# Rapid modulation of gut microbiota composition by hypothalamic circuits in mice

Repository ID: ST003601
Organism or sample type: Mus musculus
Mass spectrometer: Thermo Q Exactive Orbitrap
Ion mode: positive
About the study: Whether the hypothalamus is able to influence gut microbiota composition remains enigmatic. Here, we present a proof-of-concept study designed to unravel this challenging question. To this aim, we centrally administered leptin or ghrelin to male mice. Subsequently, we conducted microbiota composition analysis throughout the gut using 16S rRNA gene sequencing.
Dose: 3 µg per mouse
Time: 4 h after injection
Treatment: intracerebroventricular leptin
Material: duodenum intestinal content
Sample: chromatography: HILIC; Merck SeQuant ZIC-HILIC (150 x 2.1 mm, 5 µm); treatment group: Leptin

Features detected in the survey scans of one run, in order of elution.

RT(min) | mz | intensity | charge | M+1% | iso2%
1.48 | 218.139 | 1.2e6 | - | - | -
1.48 | 360.195 | 1.2e6 | - | - | -
1.48 | 270.170 | 1.1e6 | - | - | -
1.48 | 300.201 | 1.0e6 | - | - | -
1.48 | 288.180 | 8.1e5 | - | - | -
1.48 | 146.081 | 7.5e5 | - | - | -
1.48 | 273.180 | 7.4e5 | - | - | -
1.48 | 231.134 | 5.7e5 | - | - | -
1.48 | 214.107 | 5.3e5 | - | - | -
1.48 | 212.128 | 5.0e5 | - | - | -
1.48 | 158.081 | 3.0e5 | - | - | -
1.48 | 392.217 | 3.0e5 | - | - | -
1.48 | 321.172 | 2.9e5 | - | - | -
1.48 | 287.196 | 2.4e5 | - | - | -
1.48 | 144.065 | 2.2e5 | - | - | -
1.48 | 130.050 | 2.1e5 | - | - | -
1.48 | 260.149 | 2.0e5 | - | - | -
1.48 | 445.247 | 1.9e5 | - | - | -
1.48 | 283.174 | 1.8e5 | - | - | -
1.48 | 252.159 | 1.8e5 | - | - | -
1.48 | 274.165 | 1.7e5 | - | - | -
1.48 | 118.065 | 1.6e5 | - | - | -
1.48 | 121.101 | 1.4e5 | - | - | -
1.48 | 369.351 | 1.2e5 | - | - | -
1.48 | 284.149 | 1.1e5 | - | - | -
1.48 | 182.081 | 9.3e4 | - | - | -
1.48 | 135.117 | 8.2e4 | - | - | -
1.48 | 204.123 | 6.7e4 | - | - | -
1.53 | 279.137 | 1.5e6 | - | - | -
1.53 | 372.249 | 1.5e6 | - | - | -
1.53 | 119.061 | 1.4e6 | - | - | -
1.53 | 149.074 | 1.2e6 | 1 | 5 | -
1.53 | 328.222 | 1.2e6 | 1 | 17 | -
1.53 | 132.065 | 1.2e6 | - | - | -
1.53 | 344.227 | 1.0e6 | - | - | -
1.53 | 80.049 | 7.9e5 | - | - | -
1.53 | 243.170 | 7.4e5 | - | - | -
1.53 | 201.123 | 5.9e5 | - | - | -
1.53 | 342.202 | 4.6e5 | - | - | -
1.53 | 455.322 | 4.3e5 | - | - | -
1.53 | 503.286 | 3.6e5 | - | - | -
1.53 | 390.205 | 3.6e5 | - | - | -
1.53 | 439.291 | 3.3e5 | - | - | -
1.53 | 376.222 | 2.9e5 | - | - | -
1.53 | 115.050 | 2.7e5 | - | - | -
1.53 | 316.186 | 2.5e5 | - | - | -
1.53 | 200.128 | 2.1e5 | - | - | -
1.53 | 258.133 | 2.0e5 | - | - | -
1.53 | 517.302 | 1.4e5 | - | - | -
1.53 | 152.070 | 1.3e5 | - | - | -
1.53 | 498.379 | 1.2e5 | - | - | -
1.53 | 173.092 | 7.0e4 | - | - | -
1.53 | 97.040 | 5.5e4 | - | - | -
1.58 | 205.064 | 1.3e6 | - | - | -
1.58 | 217.118 | 9.1e5 | - | - | -
1.58 | 469.302 | 8.2e5 | - | - | -
1.58 | 358.233 | 8.0e5 | 1 | 17 | -
1.58 | 325.212 | 5.8e5 | - | - | -
1.58 | 443.286 | 5.8e5 | 1 | 24 | -
1.58 | 441.307 | 4.5e5 | - | - | -
1.58 | 362.174 | 4.0e5 | - | - | -
1.58 | 401.238 | 4.0e5 | 1 | 41 | -
1.58 | 156.138 | 3.5e5 | - | - | -
1.58 | 473.242 | 3.1e5 | - | - | -
1.58 | 169.097 | 1.9e5 | - | - | -
1.64 | 302.171 | 7.7e5 | - | - | -
1.64 | 388.254 | 7.5e5 | - | - | -
1.64 | 344.217 | 7.0e5 | 1 | 17 | -
1.64 | 406.233 | 3.6e5 | - | - | -
1.64 | 377.228 | 3.3e5 | - | - | -
1.64 | 126.091 | 2.9e5 | - | - | -
1.64 | 246.152 | 2.5e5 | - | - | -
1.64 | 229.154 | 2.5e5 | - | - | -
1.64 | 447.259 | 1.5e5 | - | - | -
1.64 | 802.676 | 1.4e5 | - | - | -
1.69 | 357.111 | 1.4e6 | - | - | -
1.69 | 718.580 | 8.1e5 | - | - | -
1.69 | 323.058 | 7.9e5 | - | - | -
1.69 | 455.286 | 7.9e5 | - | - | -
1.69 | 373.221 | 5.8e5 | - | - | -
1.69 | 299.139 | 4.4e5 | 1 | 10 | -
1.69 | 202.107 | 3.8e5 | - | - | -
1.69 | 198.112 | 3.7e5 | - | - | -
1.69 | 183.076 | 2.9e5 | - | - | -
1.69 | 193.159 | 2.0e5 | - | - | -
1.69 | 445.265 | 1.9e5 | - | - | -
1.69 | 459.281 | 1.6e5 | - | - | -
1.69 | 387.223 | 9.1e4 | - | - | -
1.75 | 484.363 | 5.1e5 | 1 | 29 | -
1.75 | 417.216 | 4.3e5 | - | - | -
1.75 | 415.254 | 3.0e5 | - | - | -
1.75 | 227.175 | 2.8e5 | - | - | -
1.75 | 348.158 | 2.1e5 | - | - | -
1.75 | 487.312 | 1.8e5 | - | - | -
1.75 | 424.305 | 1.8e5 | - | - | -
1.80 | 486.238 | 1.3e6 | - | - | -
1.80 | 346.197 | 1.2e6 | - | - | -
1.80 | 261.144 | 1.1e6 | - | - | -
1.80 | 376.153 | 6.5e5 | - | - | -
1.80 | 432.280 | 5.3e5 | 1 | 21 | -
1.80 | 290.116 | 2.4e5 | - | - | -
1.80 | 293.149 | 1.2e5 | - | - | -
1.80 | 287.160 | 6.7e4 | - | - | -
1.80 | 302.160 | 6.1e4 | - | - | -
1.80 | 75.100 | 4.7e4 | - | - | -
1.80 | 76.076 | 4.3e4 | - | - | -
1.80 | 95.056 | 4.1e4 | - | - | -
1.80 | 107.060 | 4.1e4 | - | - | -
1.86 | 533.325 | 1.6e6 | 1 | 31 | -
1.86 | 154.069 | 1.5e6 | - | - | -
1.86 | 245.149 | 1.2e6 | - | - | -
1.86 | 244.154 | 1.0e6 | - | - | -
1.86 | 154.050 | 7.3e5 | - | - | -
1.86 | 227.139 | 6.4e5 | - | - | -
1.86 | 102.091 | 6.1e5 | - | - | -
1.86 | 178.089 | 5.3e5 | - | - | -
1.86 | 247.129 | 4.4e5 | - | - | -
1.86 | 482.330 | 3.7e5 | - | - | -
1.86 | 416.210 | 3.6e5 | - | - | -
1.86 | 390.235 | 3.5e5 | - | - | -
1.86 | 569.365 | 3.3e5 | - | - | -
1.86 | 326.207 | 3.0e5 | - | - | -
1.86 | 516.299 | 2.7e5 | - | - | -
1.86 | 546.309 | 2.7e5 | - | - | -
1.86 | 184.097 | 2.5e5 | - | - | -
1.86 | 127.087 | 2.3e5 | - | - | -
1.86 | 214.107 | 1.9e5 | - | - | -
1.86 | 473.297 | 1.9e5 | - | - | -
1.86 | 356.217 | 1.8e5 | - | - | -
1.86 | 512.342 | 1.6e5 | - | - | -
1.86 | 357.212 | 1.4e5 | - | - | -
1.86 | 390.169 | 1.2e5 | - | - | -
1.86 | 330.173 | 9.8e4 | - | - | -
1.86 | 81.042 | 9.7e4 | - | - | -
1.86 | 446.238 | 9.4e4 | - | - | -
1.86 | 290.142 | 7.7e4 | - | - | -
1.86 | 443.250 | 7.3e4 | - | - | -
1.86 | 372.185 | 6.8e4 | - | - | -
1.86 | 288.126 | 5.7e4 | - | - | -
1.86 | 70.065 | 4.3e4 | - | - | -
1.86 | 128.082 | 4.0e4 | - | - | -
1.86 | 306.279 | 3.9e4 | - | - | -
1.91 | 90.055 | 1.5e6 | - | - | -
1.91 | 132.102 | 1.3e6 | - | - | -
1.91 | 376.223 | 7.9e5 | - | - | -
1.91 | 295.078 | 7.6e5 | - | - | -
1.91 | 403.201 | 7.1e5 | - | - | -
1.91 | 208.064 | 5.6e5 | - | - | -
1.91 | 234.185 | 5.4e5 | - | - | -
1.91 | 316.186 | 4.5e5 | - | - | -
1.91 | 358.197 | 4.4e5 | - | - | -
1.91 | 436.254 | 4.3e5 | - | - | -
1.91 | 142.123 | 4.3e5 | - | - | -
1.91 | 480.314 | 4.3e5 | - | - | -
1.91 | 114.055 | 4.2e5 | - | - | -
1.91 | 176.038 | 3.3e5 | - | - | -
1.91 | 190.089 | 3.2e5 | - | - | -
1.91 | 360.212 | 2.4e5 | - | - | -
1.91 | 154.062 | 2.4e5 | - | - | -
1.91 | 368.254 | 2.4e5 | - | - | -
1.91 | 431.232 | 2.0e5 | - | - | -
1.91 | 83.081 | 1.9e5 | - | - | -
1.91 | 230.102 | 1.9e5 | - | - | -
1.91 | 222.097 | 1.4e5 | - | - | -
1.91 | 185.092 | 1.4e5 | - | - | -
1.91 | 433.211 | 1.3e5 | - | - | -
1.91 | 315.137 | 1.2e5 | - | - | -
1.91 | 224.076 | 1.1e5 | - | - | -
1.91 | 86.096 | 9.5e4 | - | - | -
1.91 | 141.113 | 9.5e4 | - | - | -
1.91 | 405.180 | 8.0e4 | - | - | -
1.91 | 122.084 | 6.7e4 | - | - | -
1.91 | 139.087 | 6.6e4 | - | - | -
1.91 | 182.118 | 5.8e4 | - | - | -
1.91 | 115.063 | 4.2e4 | - | - | -
1.97 | 286.176 | 9.1e5 | 1 | 15 | -
1.97 | 569.312 | 4.7e5 | - | - | -
1.97 | 277.154 | 2.9e5 | - | - | -
1.97 | 476.306 | 2.6e5 | - | - | -
1.97 | 340.222 | 2.1e5 | - | - | -
1.97 | 501.335 | 1.8e5 | - | - | -
1.97 | 413.239 | 1.7e5 | - | - | -
1.97 | 650.389 | 1.4e5 | - | - | -
1.97 | 176.074 | 1.3e5 | - | - | -
1.97 | 241.154 | 1.2e5 | - | - | -
1.97 | 528.339 | 1.2e5 | - | - | -
1.97 | 406.207 | 9.2e4 | - | - | -
1.97 | 85.061 | 3.1e4 | - | - | -
2.02 | 429.270 | 1.1e6 | 1 | 20 | -
2.02 | 183.076 | 8.6e5 | - | - | -
2.02 | 344.218 | 7.0e5 | 1 | 14 | -
2.02 | 417.234 | 5.7e5 | - | - | -
2.02 | 328.186 | 2.6e5 | - | - | -
2.02 | 354.238 | 2.0e5 | - | - | -
2.02 | 173.128 | 1.2e5 | - | - | -
2.02 | 166.123 | 1.2e5 | - | - | -
2.02 | 148.112 | 1.0e5 | - | - | -
2.02 | 340.186 | 9.0e4 | - | - | -
2.02 | 157.097 | 8.8e4 | - | - | -
2.02 | 229.118 | 8.6e4 | - | - | -
